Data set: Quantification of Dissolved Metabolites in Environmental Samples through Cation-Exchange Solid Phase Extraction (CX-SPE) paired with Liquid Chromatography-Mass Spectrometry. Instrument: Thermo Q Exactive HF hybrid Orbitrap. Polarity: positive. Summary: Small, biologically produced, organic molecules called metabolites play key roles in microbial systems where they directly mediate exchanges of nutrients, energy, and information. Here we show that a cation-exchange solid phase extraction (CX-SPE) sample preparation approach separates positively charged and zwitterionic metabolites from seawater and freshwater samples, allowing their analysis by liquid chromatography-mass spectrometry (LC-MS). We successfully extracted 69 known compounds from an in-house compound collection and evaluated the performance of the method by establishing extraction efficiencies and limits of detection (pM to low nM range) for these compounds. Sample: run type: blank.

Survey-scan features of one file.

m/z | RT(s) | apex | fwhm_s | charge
281.150 | 513 | 2.1e4 | 51 | -
153.074 | 513 | 1.8e4 | 28 | -
98.097 | 513 | 1.9e4 | 4 | -
261.121 | 513 | 1.7e4 | 17 | -
139.988 | 514 | 2.9e4 | 20 | -
416.374 | 514 | 2.3e4 | 8 | -
266.173 | 514 | 2.1e4 | 7 | -
714.212 | 514 | 2.1e4 | 22 | -
136.971 | 514 | 2.0e4 | 17 | -
170.100 | 514 | 1.6e4 | 8 | -
393.292 | 514 | 1.6e4 | 9 | -
315.301 | 514 | 1.5e4 | 5 | -
97.065 | 515 | 2.2e4 | 35 | -
79.042 | 515 | 2.2e4 | 81 | -
176.140 | 515 | 2.0e4 | 11 | -
118.069 | 515 | 1.9e4 | 8 | -
217.089 | 515 | 1.8e4 | 7 | -
103.956 | 515 | 1.6e4 | 24 | -
456.156 | 516 | 3.2e4 | 22 | -
492.238 | 516 | 2.6e4 | 78 | -
226.211 | 516 | 1.9e4 | 7 | -
397.580 | 516 | 1.6e4 | 7 | -
105.034 | 516 | 1.6e4 | 9 | -
211.868 | 516 | 1.5e4 | 8 | -
257.151 | 517 | 5.7e4 | 20 | -
299.197 | 517 | 4.8e4 | 16 | -
222.113 | 517 | 3.3e4 | 10 | -
551.710 | 517 | 2.0e4 | 19 | -
227.234 | 517 | 2.0e4 | 6 | -
98.985 | 517 | 1.9e4 | 8 | -
185.129 | 517 | 1.9e4 | 28 | -
316.188 | 517 | 1.8e4 | 10 | -
233.916 | 517 | 1.7e4 | 16 | -
352.260 | 517 | 1.6e4 | 6 | -
188.129 | 517 | 1.5e4 | 6 | -
92.071 | 518 | 2.2e4 | 10 | -
153.066 | 518 | 2.0e4 | 10 | -
162.103 | 518 | 2.0e4 | 18 | -
156.991 | 518 | 1.7e4 | 8 | -
88.022 | 519 | 2.0e4 | 24 | -
91.042 | 519 | 2.0e4 | 8 | -
580.190 | 520 | 2.2e4 | 6 | -
185.165 | 520 | 2.1e4 | 29 | -
217.107 | 520 | 2.0e4 | 19 | -
150.092 | 520 | 1.9e4 | 40 | -
130.061 | 520 | 1.5e4 | 13 | -
96.056 | 521 | 5.5e4 | 16 | -
112.062 | 521 | 5.1e4 | 9 | -
97.051 | 521 | 2.9e4 | 15 | -
371.093 | 521 | 2.7e4 | 53 | -
120.081 | 521 | 2.4e4 | 31 | -
102.056 | 521 | 1.9e4 | 17 | -
106.053 | 522 | 5.0e4 | 6 | -
170.118 | 522 | 2.5e4 | 80 | -
292.015 | 522 | 2.5e4 | 68 | -
411.261 | 522 | 2.2e4 | 17 | -
136.022 | 523 | 5.9e4 | 9 | -
312.276 | 523 | 3.3e4 | 76 | -
298.176 | 523 | 1.7e4 | 17 | -
175.098 | 523 | 1.7e4 | 10 | -
202.180 | 523 | 1.5e4 | 11 | -
580.688 | 524 | 3.0e4 | 22 | -
152.057 | 524 | 3.0e4 | 15 | -
336.148 | 524 | 2.8e4 | 35 | -
227.139 | 524 | 2.2e4 | 76 | -
84.081 | 524 | 2.0e4 | 40 | -
250.942 | 524 | 1.9e4 | 17 | -
86.097 | 524 | 1.8e4 | 16 | -
616.264 | 524 | 1.8e4 | 23 | -
421.174 | 524 | 1.8e4 | 8 | -
561.083 | 524 | 1.8e4 | 13 | -
379.172 | 525 | 4.0e4 | 62 | -
340.620 | 525 | 3.7e4 | 47 | -
275.104 | 525 | 2.7e4 | 77 | -
180.102 | 525 | 2.6e4 | 28 | -
369.599 | 525 | 2.1e4 | 8 | -
134.097 | 525 | 2.1e4 | 20 | -
658.251 | 525 | 1.8e4 | 19 | -
403.234 | 525 | 1.7e4 | 24 | -
131.126 | 525 | 1.6e4 | 12 | -
340.123 | 526 | 6.8e4 | 46 | -
657.256 | 526 | 3.5e4 | 40 | -
126.092 | 526 | 3.2e4 | 56 | -
163.076 | 526 | 3.2e4 | 8 | -
505.222 | 526 | 2.7e4 | 62 | -
397.974 | 526 | 2.5e4 | 44 | -
173.071 | 526 | 2.5e4 | 80 | -
244.118 | 526 | 2.4e4 | 21 | -
155.054 | 526 | 2.1e4 | 18 | -
68.050 | 526 | 2.0e4 | 14 | -
138.969 | 526 | 1.8e4 | 18 | -
212.323 | 526 | 1.8e4 | 27 | -
170.097 | 526 | 1.7e4 | 10 | -
110.080 | 526 | 1.6e4 | 7 | -
532.440 | 527 | 3.8e4 | 29 | -
370.963 | 527 | 3.5e4 | 43 | -
452.322 | 527 | 2.2e4 | 20 | -
148.112 | 527 | 1.9e4 | 16 | -
139.074 | 527 | 1.7e4 | 17 | -
139.098 | 527 | 1.6e4 | 7 | -
